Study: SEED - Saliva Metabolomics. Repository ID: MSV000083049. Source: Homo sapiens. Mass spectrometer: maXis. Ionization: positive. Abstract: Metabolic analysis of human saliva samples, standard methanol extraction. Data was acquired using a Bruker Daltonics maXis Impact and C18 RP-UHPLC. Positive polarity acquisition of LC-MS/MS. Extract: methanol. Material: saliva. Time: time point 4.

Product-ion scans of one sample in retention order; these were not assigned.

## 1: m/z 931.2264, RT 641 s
196.8623 57 / 206.8876 55 / 216.9230 72 / 254.8234 58 / 256.8170 64 / 299.0583 56 / 301.0609 55 / 355.0705 143 / 356.0740 86 / 357.0639 163
358.0707 87 / 359.0714 58 / 371.1016 82 / 373.0905 55 / 929.2281 999 / 931.2236 734

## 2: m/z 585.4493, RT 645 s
82.9444 22 / 138.9072 21 / 196.8636 21 / 256.8202 21 / 337.2043 19 / 529.3849 40 / 530.3856 27 / 558.0033 20 / 583.3167 19 / 585.4502 999

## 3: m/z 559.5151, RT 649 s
80.9474 55 / 123.0420 60 / 184.8916 61 / 323.1485 49 / 385.2271 39 / 557.4408 38 / 559.5175 999

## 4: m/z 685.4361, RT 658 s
685.4361 999

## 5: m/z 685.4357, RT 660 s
685.4357 999

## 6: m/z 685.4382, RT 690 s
197.0814 70 / 216.9224 88 / 226.9506 59 / 559.5070 51 / 683.5533 55 / 683.6403 52 / 685.4365 999

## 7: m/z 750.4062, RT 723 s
216.9232 17 / 693.3459 15 / 694.3558 11 / 695.3475 10 / 709.3799 999 / 710.3846 470 / 711.3798 525 / 712.3820 190 / 713.3855 25

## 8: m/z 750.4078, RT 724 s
158.9652 11 / 226.9518 12 / 693.3499 24 / 709.3803 999 / 710.3850 457 / 711.3815 502 / 712.3832 219 / 713.3787 31
